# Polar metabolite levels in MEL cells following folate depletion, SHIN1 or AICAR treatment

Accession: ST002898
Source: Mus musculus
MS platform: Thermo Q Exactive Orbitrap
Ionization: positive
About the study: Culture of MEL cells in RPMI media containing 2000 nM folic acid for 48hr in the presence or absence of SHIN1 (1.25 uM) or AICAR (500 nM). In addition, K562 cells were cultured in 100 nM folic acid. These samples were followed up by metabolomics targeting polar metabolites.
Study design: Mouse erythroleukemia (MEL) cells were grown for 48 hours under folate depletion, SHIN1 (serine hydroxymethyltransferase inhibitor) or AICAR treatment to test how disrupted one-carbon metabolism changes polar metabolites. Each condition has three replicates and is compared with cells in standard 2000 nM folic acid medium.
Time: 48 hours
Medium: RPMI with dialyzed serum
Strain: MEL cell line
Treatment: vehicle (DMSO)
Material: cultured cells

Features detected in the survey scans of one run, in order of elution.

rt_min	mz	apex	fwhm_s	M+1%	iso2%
3.35	226.119	3.2e5	9	-	-
3.35	277.109	2.9e5	7	-	-
3.35	531.135	2.6e5	6	-	-
3.35	358.129	2.5e5	4	-	-
3.35	344.114	1.3e6	12	-	-
3.37	209.053	1.7e6	14	-	-
3.37	508.077	3.5e5	13	-	-
3.37	131.034	2.8e5	10	-	-
3.37	229.155	2.6e5	14	-	-
3.37	374.092	2.6e5	10	-	-
3.37	177.040	2.5e5	9	-	-
3.37	432.095	2.9e5	14	-	-
3.39	381.119	1.2e6	17	-	-
3.39	194.084	1.0e6	21	-	-
3.39	396.130	6.8e5	9	-	-
3.39	273.060	5.1e5	18	-	-
3.39	132.085	5.0e5	16	-	-
3.39	370.105	4.2e5	15	-	-
3.39	332.084	4.2e5	17	-	-
3.39	341.098	4.1e5	25	-	-
3.39	155.090	3.7e5	11	-	-
3.39	540.155	3.7e5	13	-	-
3.39	274.065	3.3e5	13	-	-
3.39	367.092	3.3e5	11	-	-
3.39	395.134	2.4e5	3	-	-
3.42	293.103	7.6e5	10	-	-
3.42	147.077	6.3e5	20	-	-
3.42	221.077	6.1e5	17	-	-
3.42	432.104	3.3e5	14	-	-
3.42	275.124	4.8e5	24	-	-
3.44	588.138	2.1e6	16	20	-
3.44	255.034	1.9e6	17	-	-
3.44	435.055	1.6e6	16	17	-
3.44	587.142	1.4e6	16	-	-
3.44	277.016	1.4e6	17	-	-
3.44	215.016	1.2e6	17	-	-
3.44	326.105	1.1e6	13	-	-
3.44	340.123	1.1e6	13	-	-
3.44	126.066	1.1e6	13	-	-
3.44	428.107	1.1e6	14	-	-
3.44	326.109	8.5e5	9	-	-
3.44	231.067	6.9e5	16	-	-
3.44	352.121	6.7e5	17	-	-
3.44	236.998	6.4e5	26	-	-
3.44	129.035	6.2e5	16	-	-
3.44	177.057	5.2e5	14	-	-
3.44	237.023	4.9e5	14	-	-
3.44	347.054	4.5e5	13	-	-
3.44	446.158	3.6e5	13	-	-
3.44	495.163	3.6e5	13	-	-
3.44	513.175	3.5e5	11	-	-
3.44	345.080	3.4e5	13	-	-
3.44	703.574	3.3e5	10	-	-
3.44	276.020	3.3e5	13	-	-
3.44	389.029	3.2e5	11	-	-
3.44	319.060	3.0e5	10	-	-
3.44	386.129	2.7e5	7	-	-
3.44	433.126	2.7e5	10	-	-
3.44	394.116	2.5e5	13	-	-
3.44	451.029	2.5e5	14	-	-
3.44	81.530	2.5e5	11	-	-
3.44	303.071	2.4e5	10	-	-
3.44	485.168	1.6e6	12	28	-
3.44	439.173	1.5e6	13	-	-
3.44	276.077	9.1e5	13	-	-
3.46	168.087	1.2e6	9	-	-
3.46	249.078	1.1e6	13	-	-
3.46	253.067	8.1e5	20	-	-
3.46	373.055	7.2e5	13	-	-
3.46	109.040	6.9e5	31	-	-
3.46	213.124	6.4e5	13	-	-
3.46	170.109	4.7e5	6	-	-
3.46	152.064	4.5e5	6	-	-
3.46	159.046	3.6e5	13	-	-
3.46	225.049	3.4e5	10	-	-
3.46	145.061	3.4e5	19	-	-
3.46	165.014	3.3e5	16	-	-
3.46	481.148	3.2e5	11	-	-
3.46	307.054	2.8e5	14	-	-
3.46	200.075	2.8e5	10	-	-
3.46	507.081	2.5e5	4	-	-
3.46	333.140	2.4e5	7	-	-
3.47	329.133	4.5e5	11	-	-
3.47	414.105	3.7e5	13	-	-
3.47	266.114	2.8e5	14	-	-
3.47	403.066	2.6e5	13	-	-
3.49	431.101	2.1e6	15	-	-
3.49	173.042	1.9e6	19	-	-
3.49	119.034	1.9e6	13	-	-
3.49	377.136	1.9e6	14	16	-
3.49	290.093	1.8e6	14	-	-
3.49	330.084	9.6e5	17	-	-
3.49	185.099	8.6e5	16	-	-
3.49	172.024	8.4e5	23	-	-
3.49	482.172	7.4e5	13	-	-
3.49	434.058	5.6e5	16	-	-
3.49	404.103	5.4e5	15	-	-
3.49	254.038	4.9e5	15	-	-
3.49	438.177	4.6e5	14	-	-
3.49	221.103	4.4e5	10	-	-
